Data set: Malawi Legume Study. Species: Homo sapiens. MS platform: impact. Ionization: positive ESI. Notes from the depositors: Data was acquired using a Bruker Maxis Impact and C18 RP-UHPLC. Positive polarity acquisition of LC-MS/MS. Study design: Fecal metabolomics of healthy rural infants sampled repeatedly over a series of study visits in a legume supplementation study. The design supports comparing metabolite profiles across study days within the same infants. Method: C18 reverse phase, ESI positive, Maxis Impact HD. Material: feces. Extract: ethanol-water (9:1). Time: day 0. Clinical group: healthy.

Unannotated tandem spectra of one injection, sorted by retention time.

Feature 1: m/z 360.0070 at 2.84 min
# Ion m/z	RA (%)
163.0775	100
358.1664	11
224.1942	10
316.1180	8
200.0816	8
140.0708	8
340.2593	8
185.0398	8
350.2329	8
117.9990	7
135.1160	7
315.2263	7
99.9896	7
105.0295	7
130.0646	7
163.0415	7
275.9905	7
317.9892	7

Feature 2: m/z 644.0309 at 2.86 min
# Ion m/z	RA (%)
366.9958	100
462.4851	100
547.5646	94
632.8168	94
520.6056	91
622.0327	91
599.8419	88
332.0775	85
490.8284	85
539.6770	85
570.9543	85
291.1107	82
461.3913	79
487.0903	79
144.9384	76
218.9654	76
260.9800	76
299.0727	76

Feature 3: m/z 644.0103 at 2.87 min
# Ion m/z	RA (%)
644.0100	100
365.1331	15
428.7272	14
454.1751	11
594.9543	11
133.0518	11
641.7853	10
303.1712	10
136.0788	9
640.9907	9
456.0729	9
456.1785	9
573.1187	9
362.1535	8
582.9694	8
243.0165	8
291.1112	8
313.0844	8

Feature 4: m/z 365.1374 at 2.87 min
# Ion m/z	RA (%)
365.1376	100
363.1965	12
159.0950	6
183.1109	6
190.9511	6
238.0838	5
243.1109	5
249.1069	5
121.0273	5
137.0567	5
193.1275	5
262.2851	5
120.0814	5
136.0754	5
246.0206	5
248.1376	5
231.1588	4
207.1183	4

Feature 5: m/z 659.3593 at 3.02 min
# Ion m/z	RA (%)
659.3602	100
229.1514	33
246.1090	26
228.0975	18
129.1025	14
157.0591	13
335.1516	12
175.0719	12
226.1546	11
472.2947	11
610.3528	10
147.0779	10
215.1359	9
171.0775	8
657.3643	8
306.1132	8
137.1801	8
412.2650	8

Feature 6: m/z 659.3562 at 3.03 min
# Ion m/z	RA (%)
659.3586	100
229.1551	69
226.1563	18
157.0614	18
333.1363	17
147.0764	14
175.0681	14
228.0977	12
171.1098	11
493.2893	11
610.3633	10
592.3608	10
427.2685	9
314.1920	9
472.3020	9
159.0753	8
245.1293	8
500.8152	8

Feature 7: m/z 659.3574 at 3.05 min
# Ion m/z	RA (%)
659.3621	100
229.1533	34
228.0956	17
246.1057	9
315.1353	8
333.1416	7
175.0766	7
129.1040	6
226.1584	6
650.3296	5
611.3685	5
157.0612	5
423.5132	5
210.1564	4
169.1045	4
493.2808	4
376.2280	4
157.0889	4

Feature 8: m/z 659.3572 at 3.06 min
# Ion m/z	RA (%)
659.3576	100
229.1556	22
157.0606	9
228.0976	7
333.1403	7
246.1097	5
230.1544	5
376.2191	4
537.3330	4
226.1567	3
325.1464	3
612.0286	3
181.0884	3
129.1022	3
511.2904	3
131.0836	3
618.2543	3
572.3171	3

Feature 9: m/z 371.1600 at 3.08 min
# Ion m/z	RA (%)
371.1574	100
348.9987	18
358.0150	12
229.1024	9
295.0952	9
340.0039	9
241.0996	8
318.6638	8
219.9144	8
323.1025	8
368.9583	8
139.0643	7
292.0591	7
120.0826	7
219.0872	7
319.1830	7
117.1008	7
369.2112	7

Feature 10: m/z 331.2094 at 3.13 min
# Ion m/z	RA (%)
331.2091	100
149.0597	72
329.1924	8
150.0689	6
147.1124	5
289.0429	5
160.1339	4
329.3842	4
313.0320	4
222.1239	3
255.1309	3
209.0573	3
219.1365	3
243.1453	3
154.0844	3
171.0994	3
318.0692	3
329.2337	3

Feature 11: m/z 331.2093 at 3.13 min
# Ion m/z	RA (%)
331.2082	100
149.0601	81
150.0653	10
329.1923	7
175.1116	4
157.0198	3
309.0599	3
106.0408	3
163.0824	3
264.0738	3
174.0398	3
293.1093	3
307.9488	2
171.1127	2
276.1986	2
105.0299	2
181.0994	2
150.0218	2

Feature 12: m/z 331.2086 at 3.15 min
# Ion m/z	RA (%)
331.2109	100
149.0594	88
329.1934	12
299.1625	4
150.0650	3
291.0206	3
149.1060	3
105.0340	2
167.1083	2
233.0455	2
305.1450	2
309.0219	2
322.0940	2
151.9831	2
218.8621	2
124.0694	2
235.0801	2
247.0642	2

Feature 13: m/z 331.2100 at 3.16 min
# Ion m/z	RA (%)
331.2087	100
149.0598	55
329.1921	10
105.0330	4
124.0765	2
191.0867	2
86.0955	2
193.1623	2
278.1672	2
87.9370	2
149.0364	2
149.1166	2
120.0802	2
147.1210	2
322.1981	2
179.0687	2
300.2510	2
206.0770	2

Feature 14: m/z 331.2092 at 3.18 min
# Ion m/z	RA (%)
331.2099	100
149.0599	97
329.1940	19
105.0327	16
266.9104	7
228.9822	6
147.1262	6
150.0656	6
205.0012	6
235.2688	6
249.9147	6
312.2488	6
130.0663	5
181.0666	5
210.0789	5
139.0783	5
319.3920	5
81.0673	5

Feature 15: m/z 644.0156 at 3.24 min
# Ion m/z	RA (%)
644.0083	100
230.9947	10
534.0842	10
520.5757	10
642.3546	10
447.9418	10
602.0163	9
226.1203	9
285.2061	9
193.0508	9
551.3680	9
191.1491	8
327.9271	8
642.2366	8
509.3402	8
572.7341	8
592.5611	8
541.2391	8

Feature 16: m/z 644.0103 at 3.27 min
# Ion m/z	RA (%)
644.0101	100
641.0012	20
642.3024	17
149.0555	16
641.3250	14
419.1482	13
206.0972	12
173.0901	12
454.9932	12
203.1031	12
253.0674	11
284.2052	11
303.1561	11
337.1169	11
596.2618	10
397.7260	10
431.1891	10
328.1847	10

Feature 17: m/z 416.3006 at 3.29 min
# Ion m/z	RA (%)
416.3027	100
414.2821	21
149.1310	10
321.2035	8
109.1020	8
413.0885	7
143.1070	6
292.0587	5
144.1034	5
130.0346	5
177.0617	5
265.1727	5
169.0237	5
198.0947	5
121.1009	4
291.1636	4
307.0532	4
379.6647	4

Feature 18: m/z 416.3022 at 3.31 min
# Ion m/z	RA (%)
416.2993	100
414.2791	10
85.0293	9
149.1348	9
275.1420	6
133.1015	5
335.0627	5
180.1044	5
115.9849	5
348.0851	4
149.0565	4
178.1720	4
400.2678	4
193.0268	4
296.9731	4
136.1113	3
151.1090	3
214.1218	3

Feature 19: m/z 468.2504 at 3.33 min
# Ion m/z	RA (%)
468.2470	100
344.1714	79
345.1803	25
343.1686	15
285.1420	14
465.2093	11
337.1197	11
274.0426	11
273.2444	10
269.1327	10
271.1443	10
286.1628	10
243.1122	10
462.9137	9
466.2607	9
466.4748	9
140.0701	8
261.9427	8

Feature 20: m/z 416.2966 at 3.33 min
# Ion m/z	RA (%)
416.3007	100
135.1161	12
373.0728	11
309.9780	10
207.0108	10
414.2881	9
119.0864	8
233.1106	8
388.7906	8
291.9393	7
384.2451	7
332.9129	7
147.0504	7
184.0353	7
275.1281	6
356.1308	6
397.9011	6
399.2240	6

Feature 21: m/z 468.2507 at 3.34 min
# Ion m/z	RA (%)
468.2541	100
344.1738	57
285.1584	18
466.2324	12
345.1719	10
213.1346	10
225.1349	9
283.1463	9
343.1610	8
465.2659	8
271.1424	7
123.0807	7
466.2748	7
332.1894	7
408.0705	7
211.1203	7
447.7621	6
450.1846	6

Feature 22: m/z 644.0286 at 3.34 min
# Ion m/z	RA (%)
641.3503	100
604.9069	64
169.0646	57
640.9968	53
622.0281	49
182.0543	47
567.6245	44
444.9077	43
328.0074	41
369.0963	41
580.7679	41
582.1736	41
488.5840	40
285.0804	38
461.4056	38
197.0992	35
331.9610	35
623.1219	35

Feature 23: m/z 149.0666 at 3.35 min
# Ion m/z	RA (%)
105.0344	100
107.0258	37
139.0139	32
130.0483	18
82.9826	17
110.0097	16
126.9719	14

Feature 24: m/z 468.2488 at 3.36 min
# Ion m/z	RA (%)
468.2465	100
344.1713	55
285.1627	21
271.1402	15
270.1372	14
462.8087	10
212.1302	9
435.1925	9
226.1405	8
268.1756	7
279.1093	7
343.1676	7
286.1519	7
345.1765	7
420.1797	6
119.0488	6
205.1013	6
355.9202	6

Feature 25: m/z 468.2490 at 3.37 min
# Ion m/z	RA (%)
468.2498	100
344.1694	64
345.1773	19
211.1226	16
285.1627	14
466.2126	12
213.1386	10
343.1693	9
270.1413	9
86.0937	8
153.1074	8
266.9437	8
283.1466	8
223.1380	7
238.9776	7
164.9395	7
224.1294	7
233.0747	7

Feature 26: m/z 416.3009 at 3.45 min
# Ion m/z	RA (%)
416.3023	100
294.1368	35
295.1402	10
86.0996	6
256.1680	6
249.1436	6
235.1245	5
214.9217	4
131.0589	4
192.1853	4
269.1774	4
105.0338	4
316.1964	4
356.0663	4
385.1959	4
413.9106	4
340.2292	3
163.0752	3

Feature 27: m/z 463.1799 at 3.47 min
# Ion m/z	RA (%)
463.1840	100
180.1021	12
102.1112	11
283.1717	10
285.1666	10
306.0530	10
394.1869	10
429.2393	10
194.1180	10
135.0884	9
147.0447	9
350.9334	9
226.0192	8
268.0824	8
286.1364	8
307.0259	8
377.9316	8
436.2826	8

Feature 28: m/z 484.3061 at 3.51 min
# Ion m/z	RA (%)
484.3044	100
337.1038	12
482.2912	12
188.1449	8
233.1416	8
482.3338	6
339.0428	6
183.1199	6
457.1774	6
152.0566	5
299.9714	5
346.9253	5
445.7044	5
140.0564	5
154.1013	5
300.9991	5
312.9548	5
241.0719	5

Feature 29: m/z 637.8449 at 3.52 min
# Ion m/z	RA (%)
229.1553	100
185.1644	30
583.3057	25
545.3063	23
258.1154	18
345.1531	16
156.0945	16
229.1197	15
394.0382	15
546.3582	15
536.3387	15
635.8893	15
133.0851	14
186.0890	14
375.0869	14
527.0362	14
617.2097	14
181.0984	14

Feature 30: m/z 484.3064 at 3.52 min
# Ion m/z	RA (%)
484.3026	100
209.1181	11
385.3859	9
243.1204	8
168.0998	7
337.1053	7
346.0040	7
165.1046	7
464.3219	6
198.0666	6
234.0209	6
284.1684	6
418.2577	6
129.0914	5
197.0078	5
345.1436	5
398.8506	5
249.1308	5

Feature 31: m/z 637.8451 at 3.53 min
# Ion m/z	RA (%)
229.1540	100
230.1571	29
583.3088	24
226.1167	20
86.0951	18
133.0862	17
209.0898	16
545.3158	13
355.1579	13
357.1394	12
177.1147	11
120.0822	10
594.7852	10
185.1667	9
572.8105	9
186.0846	8
345.1402	8
516.2355	8

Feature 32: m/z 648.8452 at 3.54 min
# Ion m/z	RA (%)
337.1044	100
338.1094	18
89.0608	9
645.8833	9
645.3836	6
141.0647	6
505.2368	5
221.1378	5
465.9029	5
645.3481	5
219.1421	4
227.1046	4
160.0795	4
339.1202	4
490.4600	4
187.1020	4
320.0682	4
328.7834	4

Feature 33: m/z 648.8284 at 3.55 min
# Ion m/z	RA (%)
337.1028	100
243.1509	8
646.4026	7
133.0849	7
177.1141	6
338.1026	6
447.1186	6
335.1592	5
301.1111	5
126.0520	5
146.0961	4
174.0304	4
203.1099	4
433.3355	4
645.3041	4
84.9356	4
102.0673	4
646.0224	4

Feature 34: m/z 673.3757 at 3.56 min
# Ion m/z	RA (%)
670.3741	100
670.8638	46
673.3777	33
257.1809	26
671.3815	25
593.1122	14
151.1123	14
441.1765	13
669.1201	13
281.9783	12
670.2964	11
387.1540	11
316.1470	11
500.8958	11
556.6611	11
440.1155	10
248.9406	10
285.1226	10

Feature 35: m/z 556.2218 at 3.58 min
# Ion m/z	RA (%)
301.1556	100
180.1027	98
302.1541	16
303.1698	13
124.0717	8
156.0125	8
277.1161	8
134.0606	8
368.1730	7
124.0383	7
267.1195	7
162.0903	7
250.9601	6
367.1859	6
412.0337	6
151.8061	6
191.1319	6
289.1531	6

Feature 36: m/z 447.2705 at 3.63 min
# Ion m/z	RA (%)
447.2753	100
399.2192	14
240.9587	13
445.1648	12
151.1864	11
149.1407	10
162.0289	10
409.0102	10
201.0053	10
99.9786	10
133.0911	9
137.0599	9
290.1665	9
430.3463	9
142.9440	9
160.9275	9
276.1508	9
179.0688	8

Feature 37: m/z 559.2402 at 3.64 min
# Ion m/z	RA (%)
303.1710	100
180.1025	86
304.1752	23
301.1534	20
124.0763	13
302.1657	7
181.1048	5
162.0933	3
533.3259	3
120.0791	3
165.0916	3
305.1724	2
354.9650	2
182.1065	2

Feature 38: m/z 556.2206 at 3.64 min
# Ion m/z	RA (%)
180.1023	100
303.1697	71
301.1564	19
181.1050	17
124.0754	9
304.1735	8
433.1463	5
179.0940	5
337.1089	4
214.0643	3
166.9426	3
409.1180	3
302.1546	3
120.0813	2
121.0947	2
123.0676	2
122.0587	2
202.0126	2

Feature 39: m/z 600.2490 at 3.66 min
# Ion m/z	RA (%)
180.1017	100
303.1712	80
124.0759	29
301.1501	22
561.3082	15
523.1167	15
228.1479	15
302.1635	13
304.1725	12
466.6643	12
301.1209	11
568.7199	11
253.1355	10
598.2871	10
331.1293	10
349.0861	10
129.1033	9
264.9191	9

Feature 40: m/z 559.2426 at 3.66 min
# Ion m/z	RA (%)
180.1031	100
303.1727	95
301.1532	26
304.1781	18
181.1094	15
126.0305	8
215.1466	8
557.3220	8
157.9633	7
478.7076	7
334.1010	7
95.0654	6
352.3239	6
496.6810	6
303.0744	6
434.1571	6
446.7359	6
314.1089	6

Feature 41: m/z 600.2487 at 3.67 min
# Ion m/z	RA (%)
180.1017	100
303.1672	64
301.1529	29
339.1639	21
266.1451	13
452.2537	12
451.5269	12
159.0952	12
476.0658	11
509.1089	11
336.7889	11
504.1758	11
387.7698	10
112.0785	10
287.1895	10
132.1031	9
272.9410	9
359.0177	9

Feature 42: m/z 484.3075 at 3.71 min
# Ion m/z	RA (%)
484.3081	100
353.2450	10
337.1047	8
345.0630	6
150.0663	5
387.0637	5
168.1080	5
341.2495	5
482.2879	5
311.1324	5
472.7556	5
379.2965	5
75.0444	4
200.1546	4
366.9226	4
260.0616	4
226.1530	4
288.1244	4

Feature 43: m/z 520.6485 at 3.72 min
# Ion m/z	RA (%)
133.0867	100
89.0602	94
177.1115	40
146.0971	34
124.0803	33
337.1085	19
164.1077	16
221.1359	14
265.1633	14
80.0550	14
302.9441	14
427.2138	14
102.0684	13
117.0906	13
254.1595	13
506.2564	12
390.1256	12
406.2789	12

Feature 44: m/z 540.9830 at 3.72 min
# Ion m/z	RA (%)
133.0870	100
89.0598	76
540.9806	67
232.1290	55
177.1124	50
276.1628	50
188.1064	48
166.0872	47
535.6421	41
144.0874	39
221.1324	36
419.2275	34
186.1209	31
211.1109	31
223.1268	31
489.3554	30
260.1071	29
317.1579	29

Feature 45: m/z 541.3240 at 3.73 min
# Ion m/z	RA (%)
89.0588	100
221.1407	54
166.0938	51
155.0992	50
177.1080	47
210.1265	46
133.0855	44
175.0961	36
199.1221	33
533.6536	33
298.1690	33
399.1257	30
271.1443	29
280.9341	29
453.0920	29
233.7835	25
295.1623	25
486.9887	25

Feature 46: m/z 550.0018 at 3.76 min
# Ion m/z	RA (%)
133.0869	100
177.1131	96
89.0593	77
547.3563	36
146.0960	28
221.1314	26
199.1272	23
548.3672	20
80.0526	20
124.0799	19
166.0889	19
265.1664	17
327.2034	14
285.8458	12
155.1046	12
90.0613	11
102.0687	11
117.0925	11

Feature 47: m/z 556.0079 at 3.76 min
# Ion m/z	RA (%)
133.0874	100
554.2375	50
89.0599	38
221.1368	30
350.2390	24
210.1182	23
177.1146	22
188.1047	18
155.0959	15
124.0788	15
180.1016	14
554.1674	14
232.1324	14
531.2281	14
420.1963	13
250.9757	12
178.1045	12
167.0816	11

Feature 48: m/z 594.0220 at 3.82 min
# Ion m/z	RA (%)
343.1660	100
591.3175	49
344.1704	25
592.3180	19
467.2380	4
133.0856	4
345.1711	4
164.0709	3
466.2369	3
211.1228	3
283.1451	3
177.1135	2
199.1283	2

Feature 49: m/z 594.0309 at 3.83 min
# Ion m/z	RA (%)
343.1655	100
591.3162	52
344.1696	32
592.3212	18
466.2395	6
345.1693	6
211.1217	5
133.0865	4
225.1409	3
89.0606	3
177.1120	3
467.2375	3
239.1550	2
221.1390	2

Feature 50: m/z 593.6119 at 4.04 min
# Ion m/z	RA (%)
343.1664	100
591.3158	76
344.1707	19
89.0605	17
177.1118	10
133.0867	10
221.1433	8
467.2328	6
466.2310	5
124.0834	4
210.1165	4
117.0918	4
529.2162	4
102.0672	4
276.1588	3
166.0900	3
345.1692	3
146.0948	3

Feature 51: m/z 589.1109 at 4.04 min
# Ion m/z	RA (%)
343.1661	100
344.1678	18
89.0595	16
133.0853	12
177.1132	11
124.0801	8
466.2359	7
467.2440	6
155.0970	5
199.1262	5
146.0963	5
164.0697	4
80.0541	3
102.0665	3
211.1245	3
283.1434	3
221.1413	3
232.1307	3

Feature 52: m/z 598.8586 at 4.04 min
# Ion m/z	RA (%)
133.0872	100
89.0595	93
146.0941	36
124.0795	30
80.0548	24
221.1387	20
177.1093	17
155.0974	16
87.0416	13
168.1067	12
117.0893	11
243.1596	11
199.1282	10
166.0965	10
309.2073	9
190.1174	9
159.1062	9
102.0677	9

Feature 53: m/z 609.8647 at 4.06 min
# Ion m/z	RA (%)
133.0870	100
89.0601	55
177.1129	34
221.1365	33
102.0698	29
124.0814	29
303.1752	18
265.1685	17
155.1027	15
571.2663	15
180.1030	14
175.1005	13
301.1550	13
607.3155	12
168.1094	12
144.0748	11
441.2596	10
243.1501	9

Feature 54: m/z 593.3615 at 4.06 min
# Ion m/z	RA (%)
343.1668	100
591.3174	60
344.1689	26
466.2309	11
467.2386	7
345.1672	6
269.1234	6
593.3563	5
164.0745	5
177.1160	5
225.1482	3
283.1453	3
211.1390	3
590.3002	3
464.2165	3
221.1367	3
343.1158	3
87.0467	3

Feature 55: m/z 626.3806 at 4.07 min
# Ion m/z	RA (%)
623.0322	100
624.0338	25
133.0855	14
177.1126	10
89.0599	10
559.0212	8
289.9451	7
541.0095	7
221.1420	6
166.0913	6
146.0927	6
245.9370	6
478.9865	6
144.0795	5
394.9737	5
622.0437	4
124.0825	4
276.1613	4

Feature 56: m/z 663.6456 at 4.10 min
# Ion m/z	RA (%)
133.0869	100
89.0596	70
177.1141	37
166.0897	30
146.0924	30
102.0676	20
221.1422	17
232.1187	15
660.3786	15
210.1186	13
296.1954	13
320.1785	13
124.0833	12
192.1060	12
279.8085	12
131.0694	11
199.1316	10
237.8816	10

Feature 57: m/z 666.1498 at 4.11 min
# Ion m/z	RA (%)
89.0598	100
133.0862	100
177.1143	84
221.1402	56
102.0675	29
155.0989	27
124.0824	26
199.1256	20
146.0947	18
188.1002	17
212.1346	15
168.1069	14
87.0422	14
254.1498	14
166.0904	13
265.1666	13
208.1317	13
243.1534	12

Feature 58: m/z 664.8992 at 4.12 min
# Ion m/z	RA (%)
133.0858	100
89.0602	49
177.1105	29
221.1404	29
155.0992	20
199.1254	20
146.0946	16
232.1265	15
80.0543	14
190.1203	13
87.0394	12
124.0819	11
622.0401	11
254.1397	11
166.0863	10
210.1155	9
178.1165	9
102.0691	9

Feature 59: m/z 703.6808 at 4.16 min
# Ion m/z	RA (%)
89.0602	100
133.0850	98
177.1105	61
221.1384	55
644.0044	42
166.0905	37
124.0820	32
190.1191	29
243.1514	27
322.1995	20
134.0895	19
331.1740	18
188.1024	17
199.1275	17
309.1925	15
372.7389	14
644.9971	14
219.1190	13

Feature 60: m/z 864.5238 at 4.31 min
# Ion m/z	RA (%)
133.0850	100
89.0597	68
221.1359	61
177.1106	48
146.0937	41
199.1269	27
243.1508	25
102.0700	22
124.0787	22
168.1061	19
175.0964	19
234.1476	18
117.0889	17
254.1404	16
113.0597	16
279.8340	14
134.0924	14
303.1207	13
